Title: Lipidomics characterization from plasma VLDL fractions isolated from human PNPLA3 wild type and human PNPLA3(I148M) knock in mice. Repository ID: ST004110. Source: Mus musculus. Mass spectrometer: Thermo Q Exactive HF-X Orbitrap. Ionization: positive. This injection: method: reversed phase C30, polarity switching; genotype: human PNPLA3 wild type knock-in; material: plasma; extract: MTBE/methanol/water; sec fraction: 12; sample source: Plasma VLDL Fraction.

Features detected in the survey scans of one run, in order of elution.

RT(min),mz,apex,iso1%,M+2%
12.43,798.7198,3.6e5,-,-
12.43,786.5255,2.8e5,-,-
12.43,346.3330,2.7e5,-,-
12.43,754.7226,1.9e5,-,-
12.43,323.2189,1.6e5,-,-
12.43,231.1349,1.4e5,-,-
12.43,437.1932,1.1e5,-,-
12.43,251.1253,1.1e5,-,-
12.44,610.1845,3.7e5,55,42
12.44,786.6843,2.0e5,-,-
12.44,244.1656,2.0e5,-,-
12.46,771.6939,2.2e5,-,-
12.46,706.5945,1.7e5,-,-
12.46,293.2698,1.4e5,-,-
12.46,283.2129,1.4e5,-,-
12.47,203.1504,1.4e5,-,-
12.47,733.5541,1.3e5,-,-
12.49,343.2242,1.4e5,-,-
12.49,452.3580,1.2e5,-,-
12.49,240.1705,1.2e5,-,-
12.49,629.5032,1.1e5,-,-
12.49,283.1874,1.1e5,-,-
12.49,689.5242,1.1e5,-,-
12.50,739.5954,3.0e5,68,-
12.50,252.1448,1.6e5,-,-
12.50,291.2536,1.2e5,-,-
12.52,257.1722,1.7e5,-,-
12.53,257.1359,1.5e5,-,-
12.55,408.3321,1.5e5,-,-
12.55,329.0290,1.1e5,-,-
12.56,231.1201,1.4e5,-,-
12.56,497.4244,1.4e5,-,-
12.58,263.1250,2.4e5,-,-
12.58,776.5734,9.6e4,-,-
12.59,235.1915,1.0e5,-,-
12.59,221.1012,9.6e4,-,-
12.61,344.0470,1.2e5,-,-
12.61,245.1609,1.0e5,-,-
12.62,297.1219,1.6e5,-,-
12.62,277.0693,1.3e5,-,-
12.62,219.0858,9.7e4,-,-
12.64,804.5527,1.5e5,-,-
12.64,432.2380,1.1e5,-,-
12.64,476.3067,1.1e5,-,-
12.64,343.0449,9.8e4,-,-
12.65,308.2432,1.3e5,-,-
12.65,233.1536,1.2e5,-,-
12.65,208.1332,1.2e5,-,-
12.65,381.3404,1.1e5,-,-
12.65,216.1456,1.1e5,-,-
12.65,270.1558,1.1e5,-,-
12.65,241.0955,1.1e5,-,-
12.65,747.5663,1.0e5,-,-
12.67,269.1720,2.3e5,-,-
12.67,283.1875,1.2e5,-,-
12.68,719.6499,1.3e5,-,-
12.70,221.1759,1.5e5,-,-
12.70,295.2128,9.6e4,-,-
12.71,240.1530,1.3e5,-,-
12.71,307.2489,1.2e5,-,-
12.71,280.1760,1.2e5,-,-
12.71,331.2090,1.2e5,-,-
12.71,330.0312,1.0e5,-,-
12.73,255.1061,4.2e5,-,-
12.73,222.1349,1.4e5,-,-
12.73,405.1255,1.3e5,-,-
12.73,226.0121,1.0e5,-,-
12.73,392.2878,1.0e5,-,-
12.77,381.1496,1.0e5,-,-
12.79,651.5673,2.7e5,46,-
12.79,369.2976,1.7e5,-,-
12.79,224.1501,1.2e5,-,-
12.79,256.0869,1.2e5,-,-
12.81,550.5392,1.2e5,-,-
12.81,365.1924,1.2e5,-,-
12.83,309.1305,1.1e5,-,-
12.84,356.9093,1.4e5,-,-
12.84,321.2397,1.2e5,-,-
12.86,595.5233,1.0e5,-,-
12.86,294.2278,9.5e4,-,-
12.87,339.0516,9.5e4,-,-
12.89,512.3012,1.4e5,-,-
12.89,728.4688,1.1e5,-,-
12.89,745.6951,1.0e5,-,-
12.89,307.1878,9.9e4,-,-
12.90,780.5522,2.8e5,44,-
12.90,683.4906,1.3e5,-,-
12.90,360.3622,1.0e5,-,-
12.90,241.1546,1.0e5,-,-
12.92,736.5067,4.2e5,50,-
12.92,701.4105,2.4e5,-,-
12.92,235.1301,2.0e5,-,-
12.92,385.2925,1.4e5,-,-
12.92,228.1168,1.4e5,-,-
12.92,266.1474,1.3e5,-,-
12.92,311.2557,1.2e5,-,-
12.92,328.2844,9.5e4,-,-
12.93,776.5469,2.7e5,65,57
12.93,708.4933,1.5e5,-,-
12.93,607.3909,1.4e5,-,-
